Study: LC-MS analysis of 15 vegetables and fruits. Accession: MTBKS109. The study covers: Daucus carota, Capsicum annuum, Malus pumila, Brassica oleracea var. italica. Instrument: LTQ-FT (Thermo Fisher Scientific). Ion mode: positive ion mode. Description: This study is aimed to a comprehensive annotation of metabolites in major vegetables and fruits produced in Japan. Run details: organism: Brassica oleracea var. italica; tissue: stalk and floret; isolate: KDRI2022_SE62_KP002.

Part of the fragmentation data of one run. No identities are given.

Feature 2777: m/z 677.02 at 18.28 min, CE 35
m/z: 659.45 658.19 632.45 515.46 578.97 548.71 485.28 547.19 245.09 656.88 479.32 226.98 474.75 480.17
Relative intensity: 100.0 56.9 50.0 44.5 41.9 31.8 25.4 21.7 14.8 14.7 13.5 13.3 13.3 11.2

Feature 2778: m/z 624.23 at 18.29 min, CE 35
m/z: 607.87 427.89 590.09 295.81 457.20 451.81 496.04 457.88 342.52 580.95 527.19 326.07 607.02 343.51
Relative intensity: 100.0 47.0 41.4 36.6 26.4 24.0 23.9 21.2 20.9 20.3 20.1 19.6 17.7 17.6

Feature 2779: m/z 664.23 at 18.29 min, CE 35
m/z: 364.83 628.64 306.99 646.28 264.67 438.90 566.78 405.05 627.89 496.63 535.21 574.56 254.91 589.21
Relative intensity: 100.0 70.6 64.5 61.2 53.0 43.4 38.3 29.9 28.2 26.2 22.4 22.4 19.9 17.4

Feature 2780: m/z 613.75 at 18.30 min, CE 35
m/z: 484.06 355.16 595.12 485.33 533.23 438.99 558.31 515.50 409.07 596.19 481.42 441.23 355.97 597.56
Relative intensity: 100.0 60.3 20.5 13.2 10.1 8.4 7.6 7.2 6.8 6.4 6.0 5.3 4.9 4.7

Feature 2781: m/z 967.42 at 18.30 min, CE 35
m/z: 360.32 626.39 836.92 783.58
Relative intensity: 100.0 70.9 30.0 13.7

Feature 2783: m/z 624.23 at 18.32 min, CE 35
m/z: 607.67 589.56 495.91 457.81 427.91 343.04 561.30 265.10 295.02 573.95 526.43 475.52 529.29 427.16
Relative intensity: 100.0 45.7 35.8 32.3 22.5 19.6 14.4 13.6 11.5 10.8 10.6 10.0 8.9 7.2

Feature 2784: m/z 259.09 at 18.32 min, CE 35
m/z: 130.85 129.85 241.97 214.00 170.81 147.00 243.10 229.98 231.97 83.85 212.00 84.78
Relative intensity: 100.0 83.8 23.7 8.6 6.5 6.4 6.3 4.2 3.8 3.1 2.1 2.0

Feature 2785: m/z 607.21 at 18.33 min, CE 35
m/z: 588.99 415.15 541.31 478.03 444.00 475.65 492.11 323.79 508.87 460.24 397.19 258.73 375.03 586.86
Relative intensity: 100.0 49.6 46.9 46.7 43.1 40.2 36.4 29.5 29.0 28.9 26.2 16.9 13.5 10.7

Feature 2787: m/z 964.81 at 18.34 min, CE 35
m/z: 663.00 945.70 744.72
Relative intensity: 100.0 99.7 90.0

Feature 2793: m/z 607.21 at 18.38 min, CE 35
m/z: 509.18 456.94 570.47 532.25 430.82 424.50 588.78 480.88 427.77 477.78 562.20 562.87 445.10 475.42
Relative intensity: 100.0 93.2 63.4 58.3 56.0 51.4 47.0 41.4 40.9 37.8 33.2 27.1 19.7 17.3

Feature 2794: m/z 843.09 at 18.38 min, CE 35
m/z: 632.75 629.15 651.32
Relative intensity: 100.0 43.9 42.4

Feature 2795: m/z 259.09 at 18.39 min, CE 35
m/z: 129.89 130.95 241.96 146.88 214.01 170.93 232.02 243.11 184.90 212.02 245.12 84.13
Relative intensity: 100.0 94.3 18.0 6.3 5.9 4.8 4.1 3.6 3.5 3.0 2.1 2.1

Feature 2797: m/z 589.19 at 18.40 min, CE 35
m/z: 409.11 571.12 427.06 396.95 459.99 366.90 495.32 569.04 441.18 325.00 456.99 198.87 534.41 319.14
Relative intensity: 100.0 68.3 47.8 32.4 29.7 21.5 17.4 16.8 11.1 10.8 10.6 9.5 9.0 8.9

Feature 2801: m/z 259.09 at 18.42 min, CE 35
m/z: 129.89
Relative intensity: 100.0

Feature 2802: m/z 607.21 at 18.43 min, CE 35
m/z: 478.14 589.22 268.36 547.54 517.89 433.91 445.32 386.40 500.17 461.22 488.20 536.32 297.52 346.02
Relative intensity: 100.0 85.1 36.8 31.4 31.1 28.6 26.5 21.7 18.9 18.5 17.0 16.0 12.1 11.9

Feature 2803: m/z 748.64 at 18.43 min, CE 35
m/z: 650.07 555.89 404.50 618.97 647.63 506.92 409.85
Relative intensity: 100.0 50.9 40.2 35.3 25.6 16.4 11.5

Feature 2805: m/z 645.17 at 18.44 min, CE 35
m/z: 388.08 586.23 516.59 514.25 517.41 585.44 387.21 556.26 627.81 587.78 628.59 513.35 372.39 547.59
Relative intensity: 100.0 93.6 81.0 69.0 63.3 51.2 46.3 29.9 25.5 22.9 20.3 11.0 10.7 9.4

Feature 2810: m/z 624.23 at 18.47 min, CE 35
m/z: 588.97 606.83 588.28 324.90 426.81 295.05 606.11 456.75 342.89 474.77 495.19 264.90 228.94 270.93
Relative intensity: 100.0 83.9 45.2 36.5 34.8 29.0 23.3 21.4 16.5 14.1 13.5 9.7 5.0 4.5

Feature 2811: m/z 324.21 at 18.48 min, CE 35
m/z: 268.08 211.99
Relative intensity: 100.0 2.8

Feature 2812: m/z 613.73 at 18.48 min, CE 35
m/z: 484.06 355.21 595.30 485.00 481.65 243.04 578.08 350.32 420.09 592.94 403.05 420.93 339.94 295.20
Relative intensity: 100.0 79.5 19.5 12.6 9.0 6.4 5.3 5.1 4.8 4.5 4.4 4.4 4.0 3.4

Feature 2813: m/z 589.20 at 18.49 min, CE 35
m/z: 426.93 409.03 571.42 390.89 306.90 459.84 457.03 295.02 554.52 514.02 397.08 485.34 366.96 329.63
Relative intensity: 100.0 74.6 54.5 40.0 30.1 28.2 26.2 26.0 24.6 20.0 14.7 14.4 14.2 14.1

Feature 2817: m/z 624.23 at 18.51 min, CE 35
m/z: 606.93 588.84 426.39 324.85 294.95 606.31 456.59 342.82 474.85 587.71 265.05 427.17 444.73 457.22
Relative intensity: 100.0 70.7 44.7 38.5 36.4 34.2 28.7 17.1 16.6 15.8 10.3 10.2 8.1 6.3

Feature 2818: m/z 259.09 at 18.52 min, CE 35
m/z: 129.83
Relative intensity: 100.0

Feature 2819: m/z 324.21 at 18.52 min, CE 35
m/z: 268.12 314.91 212.02
Relative intensity: 100.0 3.3 2.9

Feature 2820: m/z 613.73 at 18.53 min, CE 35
m/z: 484.27 355.07 485.14 595.12 568.00 527.30 532.29 590.74 596.03 231.30 355.80 553.98 569.81 360.91
Relative intensity: 100.0 89.8 18.2 13.8 10.8 9.4 9.1 9.1 8.7 8.3 8.2 6.9 6.4 5.4

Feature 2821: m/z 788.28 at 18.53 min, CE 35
m/z: 294.98 324.73 456.74 700.59 264.89 426.66 343.88 626.14 743.28 258.88 325.45 425.71 588.45 307.04
Relative intensity: 100.0 66.2 42.7 32.6 21.2 18.6 9.6 8.3 7.8 6.4 6.3 5.9 5.3 5.1

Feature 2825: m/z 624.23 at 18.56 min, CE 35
m/z: 606.91 589.01 456.83 426.81 342.58 588.34 324.83 474.58 294.91 494.92 606.09 265.06 580.09 222.70
Relative intensity: 100.0 97.1 52.2 48.3 30.1 28.6 25.9 24.2 24.1 20.5 19.4 10.1 8.7 8.6

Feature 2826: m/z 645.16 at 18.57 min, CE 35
m/z: 516.02 585.20 387.22 513.21 627.21 555.15 498.24 483.12 525.15 626.61 465.03 628.33 586.44 256.44
Relative intensity: 100.0 90.1 86.7 58.7 21.9 17.1 15.6 13.2 9.5 5.8 5.5 4.1 3.9 3.5

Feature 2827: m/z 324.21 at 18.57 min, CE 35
m/z: 268.11 212.06 314.88
Relative intensity: 100.0 3.5 2.1

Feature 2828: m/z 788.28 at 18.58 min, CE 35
m/z: 294.92 324.67 258.85 456.53 264.92 342.57 325.32 656.19 659.23 587.55 426.91 453.55 474.26 312.99
Relative intensity: 100.0 95.3 36.3 32.9 25.2 23.1 16.6 14.0 12.4 12.2 10.6 10.3 8.0 8.0

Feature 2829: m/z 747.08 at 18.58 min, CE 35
m/z: 648.63 595.85 503.00 614.48 628.74 682.17 615.21 600.30 549.45 645.17 526.18
Relative intensity: 100.0 74.2 58.7 54.6 50.2 45.0 37.0 33.2 29.5 18.4 17.9

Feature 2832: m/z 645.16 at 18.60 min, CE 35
m/z: 585.17 516.17 513.11 386.98 627.19 555.00 586.26 510.96 525.35 497.80 582.11 465.27 482.98 600.09
Relative intensity: 100.0 95.1 73.4 66.4 31.9 26.1 18.8 10.5 9.4 7.6 5.0 4.6 4.2 4.2

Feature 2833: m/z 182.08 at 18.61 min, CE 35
m/z: 164.88 135.94
Relative intensity: 100.0 24.5

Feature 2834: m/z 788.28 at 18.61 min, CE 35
m/z: 294.91 264.99 324.97 456.98 258.97 426.76 247.04 324.09 240.96 474.61 294.10 606.85 588.46 277.02
Relative intensity: 100.0 55.3 42.9 27.7 27.3 26.7 19.5 17.1 13.1 12.2 11.9 10.5 10.3 8.4

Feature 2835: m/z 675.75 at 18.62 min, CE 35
m/z: 547.18 447.03 483.21 450.12 513.42 557.21 439.09 616.39 468.16 400.25 574.13
Relative intensity: 100.0 46.1 35.2 30.7 29.9 26.5 25.0 22.4 20.4 18.7 14.1

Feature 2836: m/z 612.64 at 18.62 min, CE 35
m/z: 355.14 484.28 483.06 412.96 537.35 466.99 280.05 253.26 313.32 592.00 594.33 599.37 375.96 356.97
Relative intensity: 100.0 30.6 30.5 24.0 18.6 11.6 11.1 10.8 10.3 8.5 7.1 6.7 6.4 5.8

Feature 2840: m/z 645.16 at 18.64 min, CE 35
m/z: 585.17 516.14 513.25 387.12 627.09 554.95 483.32 626.26 546.92 441.23 627.92 586.15 498.18 525.16
Relative intensity: 100.0 93.4 89.4 67.7 26.7 12.0 11.5 9.7 7.4 7.0 7.0 5.2 4.6 3.3

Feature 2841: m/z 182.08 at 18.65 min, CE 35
m/z: 164.84 135.91
Relative intensity: 100.0 23.7

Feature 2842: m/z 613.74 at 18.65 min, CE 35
m/z: 485.24 596.22 356.35 596.95 354.94 484.31 405.01 410.31 486.21 422.01 375.93 480.78 412.22 468.30
Relative intensity: 100.0 73.1 69.2 60.5 55.8 43.2 36.9 31.3 29.2 26.6 21.9 17.5 17.1 16.0

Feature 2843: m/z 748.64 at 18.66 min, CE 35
m/z: 523.68 613.90 401.06 630.91 618.86 555.58 586.16 575.11 440.74 466.03 554.70
Relative intensity: 100.0 93.2 91.2 62.4 52.2 39.8 34.2 31.5 31.4 31.4 23.1

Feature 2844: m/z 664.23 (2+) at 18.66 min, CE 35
m/z: 534.93 628.77 454.88 646.08 610.12 365.08 626.92 628.13 210.86 574.15 438.75 566.11 265.08 541.65
Relative intensity: 100.0 98.5 67.3 59.2 50.5 43.4 39.8 38.9 34.5 32.9 27.9 22.4 22.0 20.9

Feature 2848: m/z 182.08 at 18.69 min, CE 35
m/z: 164.91 135.94
Relative intensity: 100.0 26.5

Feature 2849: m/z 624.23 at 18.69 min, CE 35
m/z: 589.89 607.88 589.19 427.81 607.02 496.18 457.11 475.07 426.75 324.59 578.72 342.79 343.73 577.13
Relative intensity: 100.0 75.7 71.3 70.7 58.7 48.2 31.8 28.8 25.4 20.8 18.1 18.0 14.6 14.3

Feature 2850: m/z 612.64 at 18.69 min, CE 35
m/z: 484.15 355.07 409.19 514.71 596.23 480.44 591.84 578.69 537.48 296.93 481.04 595.15 442.94 481.75
Relative intensity: 100.0 66.9 29.6 25.6 24.8 23.7 23.5 23.1 22.5 22.1 21.6 21.3 15.5 14.8

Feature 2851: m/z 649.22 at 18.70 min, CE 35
m/z: 520.06 551.29 240.04 564.30 307.08 605.38 632.01 516.84 585.22 312.97 468.21 479.87 284.37 453.43
Relative intensity: 100.0 39.8 30.2 29.5 28.8 22.2 21.5 18.8 18.4 17.7 17.0 14.6 14.2 11.2

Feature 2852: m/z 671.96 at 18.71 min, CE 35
m/z: 481.21 652.97 387.37 542.02 480.19 609.11 625.10 272.90 642.30 307.20 579.12 329.35 626.49 591.01
Relative intensity: 100.0 37.8 31.5 30.5 27.2 23.0 19.7 18.9 17.9 17.8 17.3 16.9 14.8 14.4

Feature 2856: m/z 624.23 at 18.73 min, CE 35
m/z: 607.35 589.79 608.06 428.06 495.97 457.03 495.01 426.90 343.64 295.07 295.94 475.76 458.07 578.83
Relative intensity: 100.0 91.0 67.4 35.9 34.9 22.8 20.2 19.7 19.4 17.4 17.4 15.6 11.9 8.7

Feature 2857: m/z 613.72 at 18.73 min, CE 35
m/z: 484.13 355.16 485.20 595.20 533.22 596.45 366.32 262.29 479.97 283.16 356.05 577.83 523.27 552.05
Relative intensity: 100.0 84.6 19.7 12.3 9.8 8.1 8.0 7.0 6.9 5.7 5.4 4.4 4.2 4.0

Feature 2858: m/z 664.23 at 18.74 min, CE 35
m/z: 364.36 542.09 264.91 438.21 601.24 421.01 383.13 645.95 322.24 287.16 307.32 629.02 628.34 502.42
Relative intensity: 100.0 95.4 65.1 43.4 43.1 38.3 36.1 34.4 23.8 23.4 23.3 23.0 21.4 21.2

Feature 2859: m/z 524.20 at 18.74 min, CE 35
m/z: 182.05 395.13 165.10 394.52 364.31 361.71 324.82 350.06 506.29 332.24 271.10 347.90 409.24 343.11
Relative intensity: 100.0 22.7 12.5 9.2 8.3 5.6 4.2 3.7 3.6 3.5 3.4 3.4 3.2 3.1

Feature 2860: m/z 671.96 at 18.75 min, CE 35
m/z: 481.21 387.44 595.66 307.01 523.37 612.60 402.83 622.86 653.25 384.94 460.21 519.33 541.99 611.98
Relative intensity: 100.0 17.5 13.6 11.8 11.7 11.2 10.3 10.3 9.4 9.1 9.1 9.0 8.5 8.2

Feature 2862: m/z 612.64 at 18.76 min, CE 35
m/z: 484.21 355.09 595.33 419.83 596.39 294.96 538.26 408.90 246.93 208.75 592.09 523.34 466.06 531.98
Relative intensity: 100.0 60.3 28.0 13.0 12.8 11.3 9.6 8.9 8.3 8.3 8.1 7.9 7.5 7.3

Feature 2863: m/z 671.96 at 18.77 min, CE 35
m/z: 481.18 519.11 653.87 468.74 409.17 481.92 514.14 435.56 538.98 567.17 387.35 655.10 510.16 327.27
Relative intensity: 100.0 61.8 56.4 35.7 31.6 30.7 29.2 28.0 25.9 24.7 24.1 23.4 21.3 20.8

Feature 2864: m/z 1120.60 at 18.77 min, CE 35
m/z: 989.96 1101.79 1038.19 928.30 768.20 778.13 514.15
Relative intensity: 100.0 32.9 25.8 18.8 17.9 10.7 7.8

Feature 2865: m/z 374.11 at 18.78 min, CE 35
m/z: 181.94 355.92 165.05 244.92 328.01 328.98 315.14 310.19 341.90 332.89 338.17 118.93 165.95 182.78
Relative intensity: 100.0 46.0 14.5 7.9 7.3 7.2 6.2 5.5 4.0 3.6 3.6 2.8 2.7 2.7

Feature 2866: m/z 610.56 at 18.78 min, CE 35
m/z: 591.65 594.48 480.90 550.42 544.49 368.28 511.79 482.17 394.97 427.94 210.74 417.22 424.45 538.44
Relative intensity: 100.0 81.5 78.4 70.0 62.1 61.5 49.8 47.9 41.6 40.1 34.8 33.5 32.9 32.4

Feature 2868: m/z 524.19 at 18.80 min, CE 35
m/z: 181.98 164.97 395.07 464.27 350.93 288.94
Relative intensity: 100.0 16.3 8.4 5.4 2.3 2.1

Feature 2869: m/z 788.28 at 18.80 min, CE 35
m/z: 324.65 294.90 457.51 266.08 325.41 427.69 690.86 296.07 258.93 660.04 709.12 326.32 344.00 426.55
Relative intensity: 100.0 97.8 70.9 61.7 60.6 33.5 30.4 24.2 22.8 19.7 19.4 17.9 17.2 16.5

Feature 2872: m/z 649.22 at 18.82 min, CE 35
m/z: 612.62 502.94 551.40 259.10 562.51 414.72 430.40 386.20 276.52 406.94 498.64 558.03 306.84 313.30
Relative intensity: 100.0 96.1 95.0 91.2 82.5 75.1 69.8 66.0 58.8 56.4 53.6 52.5 50.8 50.4

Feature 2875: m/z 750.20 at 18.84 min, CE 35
m/z: 532.37 609.38 386.14 343.06 577.03 569.12 426.02
Relative intensity: 100.0 97.0 94.1 84.6 82.5 53.5 32.2
